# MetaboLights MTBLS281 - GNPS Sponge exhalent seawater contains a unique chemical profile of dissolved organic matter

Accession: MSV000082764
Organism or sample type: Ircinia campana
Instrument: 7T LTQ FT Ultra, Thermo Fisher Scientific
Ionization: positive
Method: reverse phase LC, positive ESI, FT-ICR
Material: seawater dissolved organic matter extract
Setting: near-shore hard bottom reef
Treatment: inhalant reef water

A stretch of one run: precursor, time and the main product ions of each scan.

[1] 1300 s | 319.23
strong (>30%): 273.0890 301.1351
medium (5-30%): 233.0532 241.2535 257.2632 258.9681 275.1177 276.2507 277.1479 283.3067 287.2206 291.1706
weak (<5%): 193.0971 245.1593

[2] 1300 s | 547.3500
strong (>30%): 375.3840 376.3840 511.0759 529.1168 529.8347
medium (5-30%): 318.8825 405.4350 407.2564 445.9401 475.1248 485.9455 503.1754 515.0803 538.3232

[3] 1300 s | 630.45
strong (>30%): 612.2283 613.1105
medium (5-30%): 265.2660 319.2560 449.2160 533.3055 545.1798 551.0589 573.0574 576.2443 589.4855 595.1839 597.8646 620.7423

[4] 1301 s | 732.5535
strong (>30%): 581.7359 604.4657 689.3856 696.3561 701.3401 714.3232
medium (5-30%): 262.1748 312.1205 347.9759 403.0159 617.6215 652.7285 705.1589 713.3613

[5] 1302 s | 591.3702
strong (>30%): 419.2814
medium (5-30%): 415.1719 420.1877 463.2634 503.3611 519.6946 551.1339 555.3216 572.9675 574.2310
weak (<5%): 353.3499 437.5109 474.3281 492.4998

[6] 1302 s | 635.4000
strong (>30%): 463.2011 616.8842
medium (5-30%): 464.5052 515.1731 546.4745 547.3038 549.4895 550.3832 554.0615 558.3340 588.2964 591.1859 617.4730 618.1409

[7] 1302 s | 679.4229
strong (>30%): 507.3388 643.2144 661.0985
medium (5-30%): 318.2356 361.2543 433.3831 447.2995 475.5315 495.7392 563.5427 591.4383 608.3905 619.6859 662.0081

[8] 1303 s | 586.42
strong (>30%): 199.1143 569.1869
medium (5-30%): 454.9857 459.1586 537.4082 550.0462 550.9873 568.0849
weak (<5%): 384.6739 408.2473 488.1193 541.1376 542.0851 543.0621

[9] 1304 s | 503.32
strong (>30%): 331.1081 485.1305
medium (5-30%): 201.8170 305.0819 375.3741 449.3199 457.4560 459.1687 463.1919 465.5209 466.2634 467.1151 486.2843 500.9244

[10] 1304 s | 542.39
strong (>30%): 199.1142 524.1713 525.0511
medium (5-30%): 331.3413 362.1050 414.0959 415.3483 455.1414 463.1990 481.1205 497.0919 498.3416 499.2087
weak (<5%): 437.0425

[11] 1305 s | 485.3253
strong (>30%): 449.1768 467.1353
medium (5-30%): 283.1723 303.0160 325.0118 411.2346 421.2955 423.3069 439.0049 440.5273 441.2859 442.3267 453.0146 468.0196

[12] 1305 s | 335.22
strong (>30%): 317.1240
medium (5-30%): 253.0792 261.0101 289.2613 291.1884 293.1194 299.1823
weak (<5%): 203.0360 208.0612 251.1240 271.2130 281.1560 307.0718 318.0999
